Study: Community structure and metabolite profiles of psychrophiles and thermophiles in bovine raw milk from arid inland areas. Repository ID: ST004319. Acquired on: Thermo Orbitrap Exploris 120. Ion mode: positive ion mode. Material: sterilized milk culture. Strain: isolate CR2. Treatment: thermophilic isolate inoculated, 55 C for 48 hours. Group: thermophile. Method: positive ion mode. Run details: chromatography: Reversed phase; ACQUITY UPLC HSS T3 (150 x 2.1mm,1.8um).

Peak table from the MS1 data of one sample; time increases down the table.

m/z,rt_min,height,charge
398.3417,6.48,3.1e5,-
124.0902,6.48,2.8e5,-
717.5260,6.48,2.0e5,-
614.4835,6.48,1.5e5,-
423.2746,6.49,4.0e5,-
579.2844,6.49,2.5e5,-
429.3731,6.49,1.5e5,-
293.2121,6.49,2.8e5,-
946.7425,6.50,5.7e5,1
306.1642,6.50,2.5e5,-
327.3827,6.50,1.9e5,-
544.4216,6.50,2.5e5,-
372.3484,6.50,1.9e5,-
311.1647,6.51,5.1e5,-
100.5100,6.51,2.1e5,-
956.7674,6.51,2.0e5,-
309.2222,6.52,1.9e5,-
396.4206,6.52,4.4e5,-
386.3998,6.52,3.2e5,-
179.1433,6.52,1.7e5,-
239.1493,6.52,1.3e5,-
474.4344,6.53,5.5e5,-
317.2093,6.53,3.7e5,-
454.2936,6.53,3.5e5,-
630.3868,6.53,3.2e5,-
651.3663,6.53,2.8e5,-
852.5609,6.53,2.7e5,-
424.2126,6.53,2.5e5,-
781.3936,6.53,2.4e5,-
410.3183,6.53,2.2e5,-
199.1807,6.53,1.4e5,-
312.2543,6.53,5.2e5,-
573.4884,6.53,3.6e5,-
354.4101,6.53,3.0e5,-
539.3343,6.53,2.3e5,-
423.3112,6.53,2.2e5,-
316.3216,6.53,1.9e5,-
410.2513,6.53,1.5e5,-
810.6011,6.54,1.8e5,-
273.0782,6.54,1.9e5,-
281.2476,6.54,1.6e5,-
423.2286,6.54,1.4e5,-
429.0897,6.55,2.2e5,-
592.4941,6.55,2.0e5,-
398.8423,6.55,1.9e5,-
857.5158,6.55,3.5e5,-
223.0639,6.55,1.3e5,-
885.6104,6.55,1.3e5,-
221.1904,6.55,1.0e5,-
407.1855,6.56,2.9e5,-
327.2326,6.56,2.8e5,-
447.0994,6.56,1.9e5,-
303.2325,6.56,1.8e5,-
426.2284,6.56,1.8e5,-
392.3409,6.56,1.8e5,-
520.3397,6.56,1.7e5,-
297.2433,6.56,1.7e5,-
230.2480,6.56,1.1e5,-
398.2326,6.56,2.0e5,-
365.2687,6.56,1.9e5,-
212.0531,6.56,1.6e5,-
574.4915,6.56,1.5e5,-
209.1540,6.56,1.5e5,-
104.1071,6.57,2.5e5,-
719.5405,6.57,1.5e5,-
883.3581,6.57,4.0e5,1
398.3412,6.57,2.6e5,-
578.1275,6.57,1.1e5,-
522.3547,6.57,1.1e5,-
730.5391,6.57,1.0e5,-
316.2850,6.58,4.7e5,-
878.4026,6.58,3.7e5,1
780.5529,6.58,2.2e5,-
369.3517,6.58,1.4e5,-
100.0114,6.58,1.2e5,-
632.4372,6.58,1.1e5,-
279.2317,6.58,1.5e5,-
380.3389,6.58,1.2e5,-
811.6038,6.58,1.1e5,-
689.2005,6.58,1.1e5,-
224.1284,6.59,2.2e5,-
410.4001,6.59,1.8e5,-
639.4071,6.59,1.5e5,-
130.5334,6.59,1.4e5,-
524.3388,6.59,1.3e5,-
105.0336,6.59,1.3e5,-
496.4214,6.59,1.1e5,-
269.2270,6.60,3.2e5,-
197.1539,6.60,2.0e5,-
367.1425,6.60,1.7e5,-
742.1971,6.60,1.4e5,-
287.2370,6.60,1.3e5,-
828.4095,6.60,1.2e5,-
721.5113,6.60,1.1e5,-
923.5342,6.60,2.9e5,-
411.2171,6.60,2.3e5,-
660.4293,6.60,1.3e5,-
255.2324,6.60,1.3e5,-
411.2362,6.60,1.3e5,-
131.5336,6.60,1.3e5,-
305.2477,6.60,1.2e5,-
195.1020,6.60,1.2e5,-
847.0174,6.61,1.6e5,-
498.2494,6.61,1.4e5,-
175.1483,6.61,1.4e5,-
487.2986,6.61,1.3e5,-
423.3112,6.61,1.3e5,-
773.3523,6.61,1.3e5,-
343.1543,6.61,5.4e5,-
383.2585,6.61,2.1e5,-
858.4254,6.61,1.5e5,-
814.6355,6.61,1.5e5,-
731.5794,6.61,1.5e5,-
392.3413,6.61,1.3e5,-
620.7078,6.61,1.2e5,-
215.1257,6.61,1.1e5,-
301.0760,6.61,1.1e5,-
388.2126,6.62,4.2e5,-
277.1802,6.62,2.9e5,-
832.4053,6.62,1.2e5,-
231.1244,6.62,1.1e5,-
689.1593,6.62,1.1e5,-
528.4112,6.62,1.3e5,-
123.9645,6.62,1.3e5,-
426.2006,6.62,1.1e5,-
122.0966,6.62,1.4e5,-
669.3765,6.62,1.3e5,-
680.4445,6.62,1.1e5,-
230.2481,6.62,1.0e5,-
221.1540,6.63,4.2e5,-
585.3951,6.63,1.6e5,-
399.2514,6.63,5.8e5,-
665.4968,6.63,2.6e5,-
687.4788,6.63,2.6e5,-
688.4896,6.63,2.4e5,-
392.3141,6.63,2.1e5,-
579.2844,6.63,1.7e5,-
372.3844,6.63,1.5e5,-
745.5566,6.63,1.4e5,-
703.5093,6.63,1.4e5,-
414.3816,6.63,1.3e5,-
428.2157,6.63,1.3e5,-
284.3312,6.64,3.3e5,-
521.1386,6.64,2.6e5,-
421.2137,6.64,2.4e5,-
217.1478,6.64,2.1e5,-
429.3732,6.64,2.0e5,-
163.1120,6.64,1.5e5,-
100.0112,6.64,1.3e5,-
313.2363,6.64,2.6e5,-
258.2430,6.64,2.5e5,-
852.2067,6.64,1.6e5,-
353.2692,6.64,1.6e5,-
342.3737,6.64,1.5e5,-
858.5202,6.64,1.3e5,-
535.2712,6.64,8.8e4,-
372.3481,6.65,3.9e5,-
322.2746,6.65,2.3e5,-
357.2622,6.65,2.0e5,-
406.7488,6.65,1.9e5,-
226.1805,6.65,1.4e5,-
372.3111,6.65,1.4e5,-
370.3322,6.65,1.2e5,-
743.1953,6.65,1.1e5,-
503.1078,6.65,9.8e4,-
863.0226,6.65,1.7e5,-
711.5219,6.65,1.4e5,-
540.1632,6.65,1.3e5,-
163.9908,6.65,1.3e5,-
742.5394,6.65,9.3e4,-
257.2674,6.65,8.6e4,-
409.3836,6.66,1.5e5,-
964.4401,6.66,5.3e5,1
394.3296,6.66,3.5e5,-
847.2185,6.66,1.8e5,-
520.1402,6.67,4.5e5,-
361.2356,6.67,2.3e5,-
426.2002,6.67,1.4e5,-
721.5112,6.67,1.2e5,-
291.2531,6.67,1.1e5,-
594.3668,6.67,5.4e5,-
640.2157,6.67,1.8e5,-
287.2374,6.67,1.5e5,-
354.4106,6.67,1.4e5,-
556.4427,6.67,1.4e5,-
858.4236,6.67,1.3e5,-
399.3090,6.67,1.2e5,-
423.2743,6.67,1.2e5,-
559.5179,6.67,1.2e5,-
874.5823,6.67,1.1e5,-
946.6073,6.67,1.1e5,-
321.2427,6.67,1.1e5,-
714.5079,6.68,2.3e5,-
299.3505,6.68,1.7e5,-
512.4163,6.68,1.7e5,-
498.2488,6.68,1.6e5,-
427.3580,6.68,1.2e5,-
409.2193,6.68,1.0e5,-
577.3362,6.68,1.8e5,-
398.4364,6.68,1.7e5,-
773.3518,6.68,1.3e5,-
707.3933,6.68,1.3e5,-
391.7475,6.68,1.2e5,-
279.2322,6.69,3.0e5,-
356.2224,6.69,3.0e5,-
847.0183,6.69,1.7e5,-
158.1541,6.69,1.6e5,-
608.2413,6.69,1.5e5,-
359.2412,6.69,1.5e5,-
627.3668,6.69,1.3e5,-
546.4888,6.69,1.2e5,-
130.5334,6.69,1.1e5,-
708.5530,6.69,1.0e5,-
832.4058,6.69,1.8e5,-
592.2463,6.69,1.3e5,-
423.2293,6.69,1.2e5,-
599.5046,6.70,1.6e5,-
364.7059,6.70,1.7e5,-
255.2323,6.70,1.5e5,-
811.6033,6.70,1.1e5,-
612.4844,6.71,4.3e5,1
551.2988,6.71,3.2e5,1
401.2190,6.71,1.6e5,-
449.2541,6.71,9.5e4,-
298.2745,6.71,2.5e5,-
129.0185,6.71,2.5e5,-
382.4414,6.71,2.2e5,-
729.4134,6.71,1.5e5,-
802.6891,6.71,1.5e5,-
523.1170,6.71,1.5e5,-
262.1806,6.71,1.4e5,-
622.4688,6.71,1.4e5,-
917.7124,6.71,1.3e5,-
372.1023,6.71,1.2e5,-
185.0810,6.72,4.2e5,-
458.3849,6.72,2.5e5,-
299.0622,6.72,2.0e5,-
637.4284,6.72,1.8e5,-
443.3349,6.72,1.5e5,-
811.5204,6.72,1.3e5,-
385.3333,6.72,1.3e5,-
424.4022,6.72,1.1e5,-
729.5713,6.72,4.5e5,-
297.0831,6.72,3.6e5,-
293.2844,6.72,3.6e5,-
389.1126,6.72,2.5e5,-
464.3428,6.72,1.8e5,-
385.7248,6.72,1.6e5,-
531.3488,6.72,1.6e5,-
215.1257,6.72,1.6e5,-
602.5236,6.72,1.4e5,-
199.1808,6.72,1.3e5,-
404.2646,6.72,1.1e5,-
612.3759,6.72,2.2e5,-
850.8231,6.72,1.8e5,-
177.1639,6.72,1.7e5,-
746.5671,6.72,1.4e5,-
584.4744,6.72,1.2e5,-
624.6297,6.72,1.1e5,-
499.3767,6.73,3.2e5,-
262.6374,6.73,2.7e5,-
848.0091,6.73,2.2e5,-
463.3400,6.73,4.7e5,-
787.6051,6.73,3.0e5,-
710.5575,6.73,2.3e5,-
858.5211,6.73,1.6e5,-
431.3280,6.73,1.5e5,-
110.5185,6.73,1.5e5,-
828.4095,6.73,1.4e5,-
207.0179,6.73,1.4e5,-
743.1954,6.73,1.4e5,-
689.1593,6.73,1.4e5,-
454.2595,6.73,1.2e5,-
188.0008,6.74,3.6e5,-
118.5278,6.74,2.5e5,-
850.6241,6.74,2.4e5,-
123.9645,6.74,1.8e5,-
574.4917,6.74,1.7e5,-
600.4693,6.74,1.5e5,-
496.4209,6.74,1.2e5,-
717.5264,6.75,2.7e5,-
103.9557,6.75,1.5e5,-
784.5863,6.75,4.6e5,1
750.5501,6.75,3.2e5,1
666.5072,6.75,3.0e5,-
194.1178,6.75,2.3e5,-
538.1442,6.75,2.1e5,-
556.4425,6.75,1.8e5,-
356.0708,6.75,1.6e5,-
521.1177,6.76,3.8e5,1
744.5544,6.76,2.9e5,-
268.6614,6.76,2.2e5,-
742.1970,6.76,2.1e5,-
393.2067,6.76,2.1e5,-
180.9900,6.76,1.8e5,-
392.3414,6.76,1.6e5,-
540.1640,6.76,1.5e5,-
423.2745,6.76,1.3e5,-
786.6011,6.76,5.5e5,-
152.0070,6.76,3.4e5,-
409.2747,6.76,3.0e5,-
874.5833,6.76,2.0e5,-
800.6178,6.76,1.9e5,-
847.8123,6.76,1.9e5,-
121.0286,6.76,1.8e5,-
371.2226,6.76,1.8e5,-
920.5901,6.76,1.6e5,-
217.9902,6.76,1.5e5,-
438.3792,6.76,1.5e5,-
239.1492,6.76,1.4e5,-
457.3507,6.76,1.3e5,-
359.2412,6.76,1.2e5,-
783.5718,6.76,1.1e5,-
359.0698,6.77,4.5e5,-
327.3821,6.77,3.4e5,-
190.0502,6.77,3.3e5,-
601.5201,6.77,3.3e5,1
303.0069,6.77,3.2e5,-
420.0880,6.77,3.2e5,-
518.7800,6.77,3.2e5,2
209.0697,6.77,2.8e5,-
301.1416,6.77,2.6e5,-
379.0846,6.77,2.3e5,-
672.4675,6.77,2.3e5,-
200.5517,6.77,2.3e5,-
172.9566,6.77,1.9e5,-
717.5697,6.77,1.9e5,-
503.2801,6.77,1.7e5,-
658.5108,6.77,1.3e5,-
607.2567,6.77,1.2e5,-
814.6880,6.77,4.0e5,-
261.9802,6.77,3.5e5,-
228.5830,6.77,3.4e5,-
727.4005,6.77,3.0e5,-
274.0531,6.77,3.0e5,-
497.5050,6.77,2.4e5,-
280.2641,6.77,2.3e5,-
508.5822,6.77,2.2e5,-
366.7110,6.77,1.9e5,-
597.2626,6.77,1.9e5,-
852.5599,6.77,1.5e5,-
408.2363,6.77,1.5e5,-
716.5229,6.78,5.2e5,-
571.3257,6.78,3.7e5,-
815.6989,6.78,3.6e5,1
182.1906,6.78,1.9e5,-
851.2154,6.78,3.2e5,-
723.4914,6.78,1.9e5,-
730.5747,6.78,1.7e5,-
656.6200,6.78,1.6e5,-
828.4094,6.78,1.4e5,-
263.2373,6.78,1.4e5,-
426.2287,6.78,1.3e5,-
669.4535,6.78,1.1e5,-
609.3396,6.79,2.7e5,-
716.5667,6.79,2.6e5,-
810.6004,6.79,2.2e5,-
790.6286,6.79,2.0e5,-
443.3350,6.79,1.8e5,-
336.3268,6.79,1.6e5,-
563.1844,6.79,1.3e5,-
802.6881,6.79,1.3e5,-
297.2429,6.79,3.8e5,-
113.0168,6.79,2.6e5,-
832.4053,6.79,2.6e5,-
662.5017,6.79,2.2e5,-
614.3902,6.79,2.2e5,-
811.4030,6.79,1.9e5,-
498.2670,6.79,1.8e5,-
111.9684,6.79,1.7e5,-
409.2198,6.79,1.2e5,-
636.4245,6.80,3.8e5,-
601.4252,6.80,3.5e5,-
441.4099,6.80,3.3e5,-
595.3748,6.80,2.3e5,-
191.1797,6.80,1.8e5,-
487.3614,6.80,1.5e5,-
341.3055,6.80,1.4e5,-
399.2363,6.80,1.0e5,-
699.4961,6.80,5.7e5,-
406.2019,6.80,2.9e5,-
248.6496,6.80,2.9e5,-
600.4174,6.80,2.6e5,-
383.2584,6.80,2.2e5,-
737.5469,6.80,2.0e5,-
719.5413,6.80,1.6e5,-
429.0892,6.80,1.3e5,-
411.2367,6.80,1.2e5,-
676.4984,6.81,3.0e5,-
402.8181,6.81,2.2e5,-
810.4010,6.81,2.1e5,-
852.6076,6.81,2.0e5,-
728.4035,6.81,1.7e5,-
830.6720,6.81,1.6e5,-
257.2674,6.81,1.6e5,-
391.7475,6.81,1.4e5,-
365.1363,6.81,1.3e5,-
141.9835,6.81,1.2e5,-
295.2272,6.81,4.5e5,-
277.2167,6.81,4.4e5,-
